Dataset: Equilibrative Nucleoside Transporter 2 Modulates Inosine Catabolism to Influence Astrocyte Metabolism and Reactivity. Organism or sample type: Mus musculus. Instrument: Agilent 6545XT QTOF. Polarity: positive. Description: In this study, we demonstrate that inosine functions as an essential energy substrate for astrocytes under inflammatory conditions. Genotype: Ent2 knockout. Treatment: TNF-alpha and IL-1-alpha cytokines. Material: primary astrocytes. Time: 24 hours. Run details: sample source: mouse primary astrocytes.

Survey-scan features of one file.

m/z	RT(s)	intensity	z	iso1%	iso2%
110.071	256	7.2e3	-	-	-
127.123	257	7.3e3	1	10	-
83.060	257	1.7e3	-	-	-
198.197	264	1.7e3	-	-	-
84.081	265	5.5e4	-	-	-
129.139	265	1.9e4	-	-	-
98.096	265	9.9e3	-	-	-
112.112	265	8.7e3	-	-	-
85.084	266	2.2e3	-	-	-
461.055	267	9.5e3	1	11	10
423.100	268	5.6e4	1	9	4
445.081	268	2.9e3	1	15	-
260.069	268	1.6e3	-	-	-
443.066	268	3.1e3	1	16	-
421.085	269	6.0e4	1	10	-
459.040	269	1.1e4	1	11	-
56.049	270	3.4e3	-	-	-
85.028	270	3.2e3	-	-	-
84.045	271	1.7e5	1	3	-
102.055	271	2.0e4	1	5	-
130.050	271	9.1e3	1	6	-
148.060	271	4.1e3	-	-	-
261.928	271	2.9e3	-	-	-
223.972	271	2.0e3	-	-	-
245.954	271	2.7e3	-	-	-
247.912	277	1.7e3	-	-	-
231.938	277	2.5e3	-	-	-
227.114	281	5.5e3	1	12	-
156.077	281	5.7e3	1	8	-
98.060	281	4.2e3	-	-	-
144.065	281	2.2e3	-	-	-
176.875	284	4.8e3	-	-	-
261.144	285	2.2e3	1	16	-
141.138	287	7.0e3	-	-	-
346.046	289	1.9e3	-	-	-
160.901	297	3.7e3	-	-	-
348.070	300	2.1e4	1	7	-
136.062	300	8.3e3	1	6	-
89.108	300	7.2e3	-	-	-
146.165	301	8.8e3	-	-	-
228.226	302	2.3e3	-	-	-
203.223	303	3.1e3	-	-	-
216.226	303	2.4e3	-	-	-
646.043	304	3.3e3	1	14	-
608.087	305	4.5e3	1	15	-
204.086	305	3.1e3	-	-	-
664.115	307	8.4e3	1	17	4
215.223	308	3.1e4	-	-	-
115.123	309	2.8e3	-	-	-
227.223	310	2.1e4	-	-	-
176.875	310	2.6e3	-	-	-
160.901	310	2.7e3	-	-	-
158.165	311	1.0e4	1	11	-
72.081	312	9.5e3	1	10	-
97.028	313	1.8e3	-	-	-
489.114	314	2.2e4	1	9	2
527.068	314	1.8e3	-	-	-
212.044	314	1.2e5	1	2	1
423.078	314	9.0e3	1	9	-
90.055	314	8.3e3	-	-	-
114.066	314	6.5e3	-	-	-
249.999	314	4.9e3	-	-	-
170.057	314	4.9e3	-	-	-
231.988	314	4.0e3	-	-	-
216.014	314	3.9e3	-	-	-
122.996	314	3.8e3	-	-	-
258.110	314	3.0e3	-	-	-
195.017	314	2.7e3	-	-	-
136.048	314	2.5e3	-	-	-
290.020	314	2.2e3	-	-	-
461.033	314	2.1e3	-	-	-
634.113	314	2.1e3	-	-	-
445.060	314	2.0e3	-	-	-
132.076	315	3.9e3	-	-	-
123.979	315	3.7e3	-	-	-
526.126	315	1.1e4	1	16	8
152.022	315	1.8e3	-	-	-
215.223	317	2.7e4	-	-	-
160.901	317	2.0e3	-	-	-
112.112	318	6.9e3	-	-	-
203.222	318	2.8e3	-	-	-
399.144	319	2.3e4	1	11	3
250.093	319	2.7e3	-	-	-
324.059	319	1.7e3	-	-	-
137.045	320	3.1e4	1	4	1
387.009	320	4.9e3	1	10	-
371.035	320	1.8e3	-	-	-
349.053	320	1.7e3	-	-	-
129.139	322	1.5e4	1	7	-
146.165	322	7.5e3	1	9	-
216.226	322	2.3e3	-	-	-
428.036	328	5.1e4	1	6	1
136.062	328	3.4e3	-	-	-
465.991	328	2.0e3	-	-	-
112.051	330	4.2e3	-	-	-
142.027	334	4.7e3	-	-	-
258.110	334	1.9e3	-	-	-
179.981	334	1.7e3	-	-	-
283.045	334	1.6e3	-	-	-
340.080	335	5.8e3	1	9	-
728.167	339	2.4e4	1	18	10
286.086	343	5.6e3	-	-	-
264.050	343	2.1e3	-	-	-
184.967	343	1.9e3	-	-	-
184.074	344	3.4e6	1	5	-
86.097	344	2.9e5	1	3	-
125.000	344	2.4e5	1	1	-
98.985	344	4.1e4	-	-	-
166.063	344	3.2e4	1	4	-
80.974	344	6.9e3	-	-	-
71.073	344	3.4e3	-	-	-
367.140	345	2.9e5	1	6	1
104.107	345	2.4e4	1	5	-
222.029	345	1.6e4	1	4	7
206.055	345	1.5e4	1	4	-
427.105	345	1.4e4	1	11	3
389.120	345	1.8e3	-	-	-
62.964	345	2.4e3	-	-	-
146.981	346	2.4e3	-	-	-
262.051	347	1.0e5	1	5	-
205.154	349	2.7e3	-	-	-
338.075	349	1.7e3	-	-	-
158.165	351	2.5e3	-	-	-
98.096	351	2.5e3	-	-	-
89.108	351	1.8e3	-	-	-
116.071	351	3.6e3	-	-	-
508.003	354	5.6e4	1	6	1
545.957	355	6.0e3	1	9	7
529.983	355	5.0e3	-	-	-
247.094	356	2.2e3	-	-	-
119.035	358	2.0e3	-	-	-
136.062	358	3.5e4	1	5	-
146.165	366	1.8e3	-	-	-
70.066	366	1.8e3	-	-	-
175.119	367	1.2e5	1	4	-
116.071	367	1.6e4	1	5	-
130.097	367	1.0e4	1	5	-
158.093	367	2.6e3	-	-	-
184.073	368	8.1e4	-	-	-
262.050	368	3.7e3	-	-	-
482.270	368	1.7e3	1	24	-
484.974	370	4.3e3	1	10	-
613.160	370	2.4e5	1	17	6
651.113	371	5.3e3	1	20	16
635.139	371	4.4e3	1	17	10
189.134	373	3.2e3	1	9	9
139.123	374	2.7e3	-	-	-
483.990	382	3.0e3	1	10	-
112.051	383	5.4e3	-	-	-
375.224	387	9.8e3	1	14	-
130.086	389	6.1e3	-	-	-
523.996	389	4.0e3	1	12	-
189.160	392	2.7e4	1	8	-
118.086	396	2.0e3	-	-	-
260.197	398	1.3e4	1	9	-
144.102	398	2.0e3	-	-	-
242.642	399	3.5e3	2	30	-
484.275	399	1.7e3	1	28	-
115.123	404	2.3e3	-	-	-
218.149	405	4.0e3	1	11	-
112.112	405	3.7e3	-	-	-
144.102	411	1.2e5	1	5	-
161.128	411	2.8e4	1	6	-
72.081	411	2.4e4	1	9	-
84.081	411	9.5e4	1	3	-
129.138	419	8.3e3	-	-	-
246.182	419	1.6e5	1	6	1
142.086	419	6.3e3	1	8	-
230.186	420	8.1e3	1	12	-
98.096	420	6.3e3	-	-	-
127.123	420	4.3e3	-	-	-
141.138	423	4.3e3	-	-	-
228.225	424	2.1e3	-	-	-
146.165	424	6.4e3	-	-	-
215.223	425	1.6e4	-	-	-
89.108	425	6.1e3	-	-	-
261.174	427	2.3e4	-	-	-
158.165	427	1.0e4	-	-	-
173.073	427	3.5e3	-	-	-
357.249	429	1.4e4	1	15	2
262.176	430	2.2e3	-	-	-
175.144	431	3.1e3	-	-	-
227.223	434	2.0e4	-	-	-
298.186	434	3.3e3	1	16	-
369.249	442	3.2e3	-	-	-
712.931	455	2.3e3	-	-	-
621.068	455	2.2e3	1	20	-
709.935	455	1.1e5	1	2	-
710.079	455	1.1e5	1	2	-
828.090	455	1.1e5	3	77	-
993.505	455	9.0e4	1	8	1
993.706	455	8.3e4	1	4	1
710.222	455	8.1e4	1	2	-
827.922	455	7.2e4	3	149	-
709.792	455	7.1e4	1	7	-
993.906	455	6.0e4	1	3	-
993.304	455	5.6e4	1	27	2
710.365	455	4.9e4	1	2	-
994.106	455	3.4e4	1	4	-
709.648	455	2.6e4	1	42	-
